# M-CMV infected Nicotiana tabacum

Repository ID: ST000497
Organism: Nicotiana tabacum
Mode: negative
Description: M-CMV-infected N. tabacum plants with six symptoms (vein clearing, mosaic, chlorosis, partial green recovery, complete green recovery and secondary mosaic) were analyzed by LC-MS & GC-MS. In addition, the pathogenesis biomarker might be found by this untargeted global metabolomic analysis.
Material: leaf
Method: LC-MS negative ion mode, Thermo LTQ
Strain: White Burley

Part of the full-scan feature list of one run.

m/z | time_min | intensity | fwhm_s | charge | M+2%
503.0 | 0.77 | 1.5e3 | 5 | - | -
530.7 | 0.77 | 1.3e3 | 2 | - | -
496.6 | 0.77 | 9.0e2 | 4 | - | -
614.4 | 0.77 | 7.3e2 | 2 | - | -
177.0 | 0.78 | 5.7e3 | 13 | - | -
203.0 | 0.78 | 4.6e3 | 3 | - | -
200.2 | 0.78 | 2.1e3 | 5 | - | -
324.9 | 0.78 | 1.7e3 | 3 | - | -
80.3 | 0.78 | 1.6e3 | 5 | - | -
400.1 | 0.78 | 1.4e3 | 1 | - | -
547.1 | 0.78 | 8.4e2 | 2 | - | -
482.2 | 0.78 | 6.8e2 | 3 | - | -
302.1 | 0.79 | 2.9e3 | 3 | - | -
236.2 | 0.79 | 2.6e3 | 8 | - | -
362.0 | 0.79 | 1.5e3 | 6 | - | -
314.3 | 0.79 | 1.5e3 | 5 | - | -
524.4 | 0.79 | 8.1e2 | 5 | - | -
484.1 | 0.79 | 7.8e2 | 5 | - | -
285.2 | 0.80 | 2.9e3 | 3 | - | -
190.2 | 0.80 | 2.3e3 | 10 | - | -
295.0 | 0.80 | 1.9e3 | 7 | - | -
204.0 | 0.80 | 6.2e3 | 2 | - | -
205.0 | 0.80 | 3.5e3 | 4 | - | -
86.2 | 0.80 | 3.0e3 | 4 | - | -
156.3 | 0.80 | 1.1e3 | 5 | - | -
250.9 | 0.81 | 2.0e3 | 4 | - | -
492.1 | 0.81 | 8.2e2 | 3 | - | -
90.2 | 0.82 | 5.6e3 | 16 | - | -
189.1 | 0.82 | 5.1e3 | 11 | - | -
461.9 | 0.82 | 1.2e3 | 2 | - | -
460.9 | 0.82 | 9.9e2 | 5 | - | -
625.5 | 0.82 | 7.3e2 | 3 | - | -
464.0 | 0.82 | 7.3e2 | 4 | - | -
566.0 | 0.82 | 7.2e2 | 3 | - | -
529.3 | 0.82 | 6.9e2 | 3 | - | -
464.8 | 0.82 | 6.7e2 | 3 | - | -
683.1 | 0.83 | 5.6e3 | 1 | 1 | -
379.1 | 0.83 | 5.3e3 | 2 | - | -
420.9 | 0.83 | 4.4e3 | 2 | - | -
422.2 | 0.83 | 4.3e3 | 2 | - | -
440.8 | 0.83 | 4.3e3 | 2 | 1 | 30
387.1 | 0.83 | 3.9e3 | 2 | - | -
418.7 | 0.83 | 2.5e3 | 2 | - | -
705.3 | 0.83 | 2.4e3 | 2 | - | -
743.2 | 0.83 | 1.6e3 | 2 | - | -
528.1 | 0.83 | 1.2e3 | 2 | - | -
502.4 | 0.83 | 8.7e2 | 3 | - | -
477.7 | 0.83 | 8.4e2 | 4 | - | -
550.1 | 0.83 | 8.0e2 | 2 | - | -
540.5 | 0.83 | 7.7e2 | 3 | - | -
501.0 | 0.83 | 7.5e2 | 2 | - | -
462.7 | 0.84 | 1.4e3 | 4 | - | -
234.0 | 0.84 | 4.2e3 | 2 | - | -
130.0 | 0.84 | 4.1e3 | 2 | - | -
391.1 | 0.84 | 1.1e3 | 2 | - | -
222.1 | 0.88 | 2.4e3 | 3 | - | -
221.0 | 0.88 | 3.4e3 | 4 | - | -
333.1 | 0.88 | 1.4e3 | 6 | - | -
309.1 | 0.89 | 3.0e3 | 3 | - | -
303.1 | 0.89 | 1.3e3 | 3 | - | -
317.3 | 0.89 | 7.8e2 | 2 | - | -
303.9 | 0.90 | 4.8e3 | 2 | - | -
260.1 | 0.90 | 4.2e3 | 2 | - | -
246.0 | 0.90 | 1.5e3 | 3 | - | -
326.2 | 0.90 | 7.4e2 | 4 | - | -
132.1 | 0.91 | 3.7e3 | 11 | - | -
265.0 | 0.92 | 3.3e3 | 3 | - | -
237.9 | 0.92 | 8.1e2 | 6 | - | -
215.1 | 0.93 | 2.9e3 | 2 | - | -
236.8 | 0.93 | 2.6e3 | 5 | - | -
503.2 | 0.93 | 9.5e2 | 2 | - | -
307.1 | 0.93 | 1.1e3 | 3 | - | -
332.9 | 0.93 | 1.1e3 | 7 | - | -
234.1 | 0.95 | 1.8e3 | 2 | - | -
236.0 | 0.97 | 1.1e3 | 3 | - | -
94.0 | 0.97 | 2.9e3 | 29 | - | -
382.2 | 0.97 | 7.7e2 | 2 | - | -
536.4 | 0.97 | 7.1e2 | 3 | - | -
242.0 | 0.99 | 1.9e3 | 3 | - | -
303.9 | 0.99 | 7.4e2 | 3 | - | -
263.0 | 1.01 | 9.9e2 | 2 | - | -
349.1 | 1.01 | 6.9e2 | 3 | - | -
222.2 | 1.02 | 4.2e3 | 3 | - | -
327.1 | 1.02 | 3.8e3 | 2 | 1 | -
503.2 | 1.02 | 1.2e3 | 2 | - | -
395.1 | 1.02 | 3.8e3 | 2 | 1 | 10
243.0 | 1.03 | 2.0e3 | 2 | - | -
305.0 | 1.04 | 3.6e3 | 2 | 1 | -
342.3 | 1.04 | 8.1e2 | 4 | - | -
320.3 | 1.04 | 7.9e2 | 2 | - | -
252.5 | 1.04 | 7.8e2 | 4 | - | -
271.1 | 1.05 | 1.3e3 | 3 | - | -
269.0 | 1.06 | 3.4e3 | 4 | - | -
312.7 | 1.07 | 3.2e3 | 3 | - | -
401.2 | 1.07 | 2.8e3 | 2 | - | -
267.0 | 1.07 | 2.1e3 | 4 | - | -
268.1 | 1.07 | 1.7e3 | 3 | - | -
417.0 | 1.07 | 1.6e3 | 2 | - | -
403.2 | 1.07 | 1.3e3 | 2 | - | -
537.3 | 1.07 | 1.0e3 | 3 | - | -
302.0 | 1.07 | 8.8e2 | 5 | - | -
325.1 | 1.07 | 7.7e2 | 4 | - | -
80.4 | 1.07 | 7.6e2 | 4 | - | -
477.3 | 1.07 | 3.6e3 | 2 | 1 | -
196.9 | 1.07 | 3.4e3 | 3 | - | -
86.3 | 1.07 | 2.4e3 | 6 | - | -
359.1 | 1.07 | 2.0e3 | 2 | 1 | -
215.1 | 1.07 | 1.9e3 | 2 | - | -
235.1 | 1.07 | 1.8e3 | 2 | - | -
535.3 | 1.07 | 1.6e3 | 2 | - | -
249.1 | 1.07 | 1.6e3 | 3 | - | -
402.3 | 1.07 | 1.5e3 | 3 | - | -
479.4 | 1.07 | 1.5e3 | 2 | 1 | -
338.1 | 1.07 | 1.4e3 | 3 | - | -
493.3 | 1.07 | 1.3e3 | 3 | - | -
536.3 | 1.07 | 1.2e3 | 2 | - | -
331.0 | 1.07 | 1.1e3 | 2 | - | -
669.3 | 1.07 | 1.0e3 | 2 | 1 | -
251.1 | 1.07 | 9.1e2 | 2 | - | -
694.6 | 1.07 | 8.2e2 | 6 | 1 | -
551.2 | 1.07 | 8.0e2 | 2 | 1 | -
196.2 | 1.07 | 7.6e2 | 4 | - | -
337.3 | 1.07 | 6.9e2 | 1 | - | -
148.0 | 1.08 | 4.8e3 | 2 | - | -
245.1 | 1.08 | 1.7e3 | 2 | - | -
405.2 | 1.08 | 1.6e3 | 2 | 1 | 16
218.1 | 1.08 | 1.1e3 | 4 | - | -
202.0 | 1.09 | 2.7e3 | 3 | - | -
206.0 | 1.09 | 1.6e3 | 2 | - | -
228.1 | 1.11 | 1.4e3 | 2 | - | -
297.1 | 1.12 | 2.5e3 | 2 | 1 | -
373.1 | 1.12 | 1.9e3 | 2 | 1 | -
246.9 | 1.13 | 3.8e3 | 2 | - | -
439.2 | 1.13 | 1.4e3 | 2 | 1 | -
433.3 | 1.13 | 7.2e2 | 3 | 1 | -
503.3 | 1.14 | 2.4e3 | 3 | 1 | -
259.1 | 1.15 | 1.3e3 | 6 | - | -
257.2 | 1.16 | 1.3e3 | 4 | - | -
291.1 | 1.16 | 7.0e2 | 2 | - | -
267.1 | 1.17 | 3.9e3 | 2 | - | -
245.1 | 1.17 | 8.0e2 | 3 | - | -
494.9 | 1.17 | 4.8e3 | 1 | 1 | 5
405.0 | 1.17 | 2.8e3 | 2 | 1 | -
188.1 | 1.17 | 2.2e3 | 2 | - | -
494.3 | 1.17 | 1.8e3 | 2 | - | -
313.0 | 1.17 | 1.5e3 | 2 | - | -
303.1 | 1.17 | 1.3e3 | 2 | - | -
317.3 | 1.17 | 1.1e3 | 6 | - | -
216.1 | 1.17 | 9.9e2 | 2 | - | -
286.4 | 1.17 | 8.3e2 | 2 | - | -
316.1 | 1.17 | 6.8e2 | 3 | - | -
172.1 | 1.18 | 3.0e3 | 2 | - | -
281.0 | 1.18 | 2.3e3 | 2 | - | -
295.0 | 1.18 | 2.0e3 | 2 | - | -
222.1 | 1.18 | 1.7e3 | 6 | - | -
437.1 | 1.18 | 1.5e3 | 2 | - | -
217.0 | 1.18 | 1.5e3 | 3 | - | -
286.9 | 1.18 | 1.4e3 | 3 | - | -
467.2 | 1.18 | 1.3e3 | 1 | - | -
465.1 | 1.18 | 1.2e3 | 4 | - | -
258.0 | 1.18 | 9.0e2 | 3 | - | -
514.2 | 1.18 | 7.8e2 | 3 | - | -
240.0 | 1.18 | 6.9e2 | 8 | - | -
226.0 | 1.20 | 3.6e3 | 2 | - | -
230.0 | 1.20 | 2.1e3 | 2 | - | -
327.0 | 1.21 | 1.5e3 | 2 | - | -
310.2 | 1.23 | 7.3e2 | 3 | - | -
467.4 | 1.24 | 9.4e2 | 2 | - | -
610.2 | 1.25 | 8.2e2 | 4 | 1 | -
282.1 | 1.26 | 1.5e3 | 4 | - | -
380.2 | 1.26 | 1.2e3 | 2 | - | -
286.0 | 1.26 | 9.7e2 | 5 | - | -
503.0 | 1.27 | 1.5e3 | 3 | - | -
236.4 | 1.27 | 1.4e3 | 5 | - | -
373.2 | 1.28 | 3.0e3 | 2 | 1 | -
459.1 | 1.28 | 1.3e3 | 2 | 1 | -
433.0 | 1.28 | 1.1e3 | 2 | - | -
396.7 | 1.28 | 8.8e2 | 4 | - | -
216.0 | 1.28 | 7.5e2 | 1 | - | -
319.5 | 1.28 | 7.4e2 | 7 | - | -
178.3 | 1.30 | 3.4e3 | 5 | - | -
467.2 | 1.30 | 9.7e2 | 2 | - | -
250.7 | 1.30 | 7.1e2 | 2 | - | -
216.9 | 1.30 | 2.4e3 | 2 | - | -
337.1 | 1.30 | 7.7e2 | 2 | - | -
403.0 | 1.30 | 7.6e2 | 2 | - | -
323.1 | 1.30 | 7.1e2 | 2 | - | -
170.1 | 1.31 | 2.3e3 | 3 | - | -
462.3 | 1.32 | 9.3e2 | 2 | - | -
251.3 | 1.32 | 6.9e2 | 4 | - | -
353.1 | 1.33 | 1.4e3 | 2 | - | -
361.1 | 1.34 | 5.0e3 | 3 | 1 | -
611.2 | 1.34 | 1.6e3 | 2 | - | -
142.1 | 1.34 | 1.6e3 | 2 | - | -
305.0 | 1.34 | 9.8e2 | 3 | - | -
311.2 | 1.35 | 2.5e3 | 3 | - | -
421.4 | 1.35 | 7.7e2 | 2 | - | -
236.7 | 1.35 | 2.2e3 | 15 | - | -
661.8 | 1.35 | 1.3e3 | 2 | - | -
234.2 | 1.36 | 3.7e3 | 2 | - | -
311.0 | 1.36 | 1.0e3 | 3 | - | -
261.1 | 1.36 | 7.5e2 | 5 | - | -
470.4 | 1.36 | 6.8e2 | 2 | - | -
342.8 | 1.37 | 3.0e3 | 2 | - | -
509.2 | 1.37 | 1.8e3 | 2 | 1 | 21
315.2 | 1.37 | 1.7e3 | 2 | - | -
419.2 | 1.37 | 1.6e3 | 4 | - | -
643.1 | 1.37 | 1.2e3 | 2 | - | -
235.2 | 1.37 | 1.1e3 | 3 | - | -
433.3 | 1.37 | 1.0e3 | 3 | - | -
477.9 | 1.37 | 8.6e2 | 2 | 1 | -
644.2 | 1.37 | 8.3e2 | 2 | - | -
439.1 | 1.37 | 8.3e2 | 3 | - | -
286.5 | 1.38 | 5.9e3 | 2 | 1 | -
399.2 | 1.38 | 5.1e3 | 2 | 1 | 22
327.0 | 1.38 | 2.4e3 | 2 | 1 | -
777.0 | 1.38 | 1.6e3 | 1 | 1 | -
522.5 | 1.38 | 1.6e3 | 2 | - | -
486.4 | 1.38 | 1.5e3 | 4 | - | -
555.4 | 1.38 | 7.9e2 | 3 | - | -
194.9 | 1.38 | 6.2e3 | 3 | - | -
304.2 | 1.38 | 3.6e3 | 3 | - | -
192.1 | 1.38 | 3.3e3 | 4 | - | -
266.8 | 1.38 | 3.2e3 | 3 | 1 | -
251.0 | 1.38 | 1.9e3 | 4 | - | -
423.3 | 1.38 | 1.1e3 | 2 | - | -
205.0 | 1.39 | 5.3e3 | 2 | 1 | -
88.2 | 1.39 | 4.2e3 | 42 | - | -
192.9 | 1.39 | 3.4e3 | 17 | - | -
267.1 | 1.39 | 2.4e3 | 3 | 1 | -
309.1 | 1.39 | 1.5e3 | 2 | 1 | -
294.3 | 1.39 | 1.5e3 | 3 | - | -
321.2 | 1.39 | 1.4e3 | 1 | 1 | -
381.2 | 1.39 | 9.3e2 | 2 | - | -
301.2 | 1.39 | 8.5e2 | 5 | - | -
265.0 | 1.39 | 7.0e2 | 4 | - | -
220.1 | 1.40 | 1.9e3 | 4 | - | -
319.3 | 1.40 | 1.2e3 | 2 | 1 | -
249.1 | 1.41 | 1.2e3 | 4 | - | -
323.2 | 1.42 | 1.5e3 | 5 | - | -
106.2 | 1.42 | 1.5e3 | 14 | - | -
194.1 | 1.42 | 1.1e3 | 22 | - | -
727.4 | 1.42 | 9.6e2 | 2 | - | -
359.2 | 1.42 | 8.7e2 | 1 | - | -
402.9 | 1.42 | 7.4e2 | 3 | - | -
355.0 | 1.42 | 4.9e3 | 2 | 1 | -
316.2 | 1.42 | 8.5e2 | 6 | - | -
437.0 | 1.43 | 2.6e3 | 2 | 1 | -
235.1 | 1.43 | 1.6e3 | 2 | - | -
439.2 | 1.43 | 1.5e3 | 2 | - | -
317.4 | 1.43 | 1.2e3 | 4 | - | -
302.0 | 1.43 | 8.5e2 | 3 | - | -
257.9 | 1.43 | 8.0e2 | 2 | - | -
514.3 | 1.44 | 8.1e2 | 3 | - | -
421.2 | 1.45 | 5.3e3 | 2 | 1 | -
382.1 | 1.45 | 3.2e3 | 2 | 1 | 23
210.1 | 1.45 | 2.2e3 | 2 | - | -
140.0 | 1.45 | 1.8e3 | 2 | - | -
459.8 | 1.46 | 2.6e3 | 2 | - | -
326.2 | 1.46 | 1.4e3 | 2 | - | -
271.1 | 1.46 | 1.1e3 | 2 | - | -
665.0 | 1.46 | 9.7e2 | 4 | - | -
387.1 | 1.46 | 9.5e2 | 4 | - | -
343.1 | 1.46 | 1.9e3 | 2 | - | -
240.1 | 1.46 | 7.9e2 | 5 | - | -
216.0 | 1.47 | 6.1e3 | 2 | - | -
277.1 | 1.47 | 2.0e3 | 2 | - | -
433.1 | 1.47 | 1.6e3 | 2 | - | -
224.0 | 1.48 | 1.1e3 | 2 | - | -
352.9 | 1.49 | 3.7e3 | 4 | - | -
176.0 | 1.49 | 1.7e3 | 3 | - | -
500.2 | 1.50 | 1.9e3 | 1 | - | -
293.2 | 1.50 | 4.6e3 | 3 | - | -
285.1 | 1.50 | 1.6e3 | 2 | - | -
279.2 | 1.50 | 1.4e3 | 4 | - | -
242.1 | 1.50 | 1.4e3 | 3 | - | -
280.1 | 1.50 | 9.8e2 | 3 | - | -
373.2 | 1.50 | 7.1e2 | 5 | - | -
245.0 | 1.51 | 3.6e3 | 2 | - | -
335.2 | 1.51 | 1.2e3 | 2 | - | -
238.9 | 1.52 | 2.8e3 | 2 | - | -
295.2 | 1.52 | 9.9e2 | 4 | - | -
515.2 | 1.53 | 4.0e3 | 1 | 1 | -
309.1 | 1.53 | 1.6e3 | 2 | - | -
444.3 | 1.53 | 9.9e2 | 2 | - | -
355.2 | 1.53 | 7.6e2 | 5 | - | -
890.6 | 1.53 | 7.0e2 | 3 | - | -
267.1 | 1.54 | 2.4e3 | 2 | - | -
257.1 | 1.54 | 2.0e3 | 2 | - | -
367.2 | 1.54 | 1.6e3 | 2 | 1 | -
250.1 | 1.55 | 2.7e3 | 2 | - | -
357.2 | 1.55 | 9.2e2 | 2 | - | -
348.9 | 1.55 | 7.5e2 | 3 | - | -
343.2 | 1.55 | 1.9e3 | 2 | - | -
382.2 | 1.56 | 2.5e3 | 2 | 1 | -
359.2 | 1.56 | 1.9e3 | 2 | 1 | -
419.1 | 1.57 | 4.1e3 | 2 | 1 | -
728.3 | 1.57 | 9.8e2 | 2 | - | -
302.2 | 1.57 | 8.8e2 | 2 | - | -
236.7 | 1.58 | 2.1e3 | 29 | 1 | -
431.0 | 1.58 | 1.8e3 | 1 | 1 | -
468.9 | 1.58 | 1.2e3 | 2 | 1 | -
224.0 | 1.58 | 1.1e3 | 3 | - | -
727.5 | 1.58 | 1.0e3 | 4 | - | -
423.2 | 1.58 | 8.6e2 | 2 | - | -
827.2 | 1.58 | 8.3e2 | 3 | - | -
295.1 | 1.59 | 1.1e3 | 7 | - | -
250.9 | 1.59 | 4.7e3 | 2 | 1 | -
207.0 | 1.59 | 4.2e3 | 2 | 1 | -
454.1 | 1.59 | 8.8e2 | 1 | - | -
269.0 | 1.60 | 6.4e3 | 2 | 1 | -
170.0 | 1.60 | 5.0e3 | 2 | - | -
180.0 | 1.60 | 4.2e3 | 2 | - | -
233.1 | 1.60 | 3.1e3 | 2 | 1 | -
355.1 | 1.60 | 2.4e3 | 2 | 1 | -
305.0 | 1.60 | 2.1e3 | 2 | - | -
268.1 | 1.60 | 1.6e3 | 3 | - | -
437.1 | 1.60 | 1.2e3 | 2 | - | -
174.1 | 1.60 | 7.2e2 | 8 | - | -
222.2 | 1.61 | 2.1e3 | 5 | - | -
363.1 | 1.61 | 9.6e2 | 7 | - | -
167.1 | 1.62 | 4.6e3 | 3 | - | -
421.2 | 1.62 | 2.4e3 | 5 | 1 | 23
377.1 | 1.62 | 1.9e3 | 2 | - | -
415.1 | 1.62 | 1.6e3 | 4 | - | -
335.1 | 1.63 | 2.3e3 | 2 | - | -
414.7 | 1.63 | 2.1e3 | 2 | - | -
380.3 | 1.63 | 1.9e3 | 3 | - | -
373.0 | 1.63 | 1.6e3 | 2 | 1 | -
217.0 | 1.63 | 1.5e3 | 3 | - | -
195.9 | 1.63 | 9.9e2 | 4 | - | -
290.1 | 1.63 | 7.8e2 | 2 | - | -
324.0 | 1.63 | 6.7e2 | 2 | - | -
666.3 | 1.63 | 3.5e3 | 2 | 1 | 10
281.3 | 1.63 | 2.0e3 | 3 | - | -
325.2 | 1.63 | 1.9e3 | 2 | - | -
264.1 | 1.63 | 7.2e2 | 3 | - | -
298.2 | 1.64 | 1.5e3 | 3 | 1 | -
236.3 | 1.64 | 1.3e3 | 3 | - | -
337.2 | 1.64 | 7.4e2 | 5 | - | -
229.1 | 1.65 | 2.8e3 | 3 | - | -
110.1 | 1.65 | 1.4e3 | 3 | - | -
160.2 | 1.65 | 1.1e3 | 3 | - | -
577.0 | 1.66 | 6.9e2 | 5 | - | -
357.2 | 1.67 | 4.2e3 | 2 | 1 | -
424.1 | 1.67 | 2.6e3 | 2 | - | -
132.1 | 1.68 | 3.6e3 | 22 | - | -
377.2 | 1.68 | 1.1e3 | 2 | - | -
210.0 | 1.68 | 8.1e2 | 3 | - | -
154.1 | 1.68 | 2.4e3 | 2 | - | -
352.1 | 1.68 | 1.9e3 | 5 | - | -
266.1 | 1.68 | 1.8e3 | 2 | - | -
267.1 | 1.68 | 1.3e3 | 3 | - | -
417.1 | 1.68 | 1.0e3 | 2 | - | -
403.2 | 1.68 | 9.3e2 | 4 | - | -
381.2 | 1.68 | 6.8e2 | 2 | - | -
301.0 | 1.69 | 3.7e3 | 1 | 1 | -
452.2 | 1.69 | 9.5e2 | 3 | - | -
391.1 | 1.69 | 7.9e2 | 2 | - | -
267.3 | 1.69 | 7.5e2 | 5 | - | -
369.1 | 1.70 | 3.9e3 | 1 | 1 | -
304.2 | 1.70 | 1.2e3 | 3 | - | -
361.2 | 1.70 | 9.1e2 | 2 | - | -
251.0 | 1.71 | 6.2e3 | 1 | 1 | -
529.3 | 1.71 | 1.7e3 | 1 | 1 | 25
433.2 | 1.71 | 1.4e3 | 2 | - | -
244.2 | 1.71 | 9.5e2 | 7 | - | -
350.7 | 1.71 | 9.4e2 | 5 | - | -
367.2 | 1.72 | 1.8e3 | 2 | - | -
273.1 | 1.72 | 7.8e2 | 3 | - | -
106.3 | 1.72 | 2.1e3 | 2 | - | -
419.2 | 1.72 | 1.2e3 | 4 | - | -
393.2 | 1.72 | 1.1e3 | 3 | - | -
354.2 | 1.72 | 8.9e2 | 2 | - | -
355.0 | 1.73 | 6.1e3 | 2 | 1 | -
201.1 | 1.73 | 2.8e3 | 2 | - | -
666.3 | 1.73 | 2.3e3 | 3 | 1 | 19
351.1 | 1.73 | 1.7e3 | 4 | - | -
100.1 | 1.74 | 2.9e3 | 82 | - | -
246.1 | 1.74 | 1.0e3 | 6 | - | -
272.2 | 1.74 | 6.7e2 | 5 | - | -
217.1 | 1.75 | 3.6e3 | 2 | - | -
293.1 | 1.75 | 2.7e3 | 2 | 1 | -
301.1 | 1.75 | 2.2e3 | 2 | - | -
429.1 | 1.75 | 2.0e3 | 1 | - | -
230.1 | 1.75 | 1.7e3 | 2 | - | -
333.2 | 1.75 | 1.2e3 | 2 | - | -
657.1 | 1.75 | 1.1e3 | 3 | - | -
421.0 | 1.75 | 8.6e2 | 2 | - | -
372.2 | 1.76 | 3.1e3 | 2 | - | -
435.2 | 1.76 | 8.0e2 | 3 | - | -
178.2 | 1.77 | 4.2e3 | 2 | - | -
403.1 | 1.77 | 1.4e3 | 2 | - | -
290.2 | 1.77 | 1.1e3 | 2 | - | -
337.2 | 1.77 | 7.5e2 | 3 | - | -
385.2 | 1.77 | 4.0e3 | 1 | 1 | -
279.0 | 1.77 | 1.5e3 | 5 | - | -
285.2 | 1.77 | 1.3e3 | 4 | - | -
258.2 | 1.77 | 1.2e3 | 4 | - | -
326.1 | 1.77 | 7.4e2 | 5 | - | -
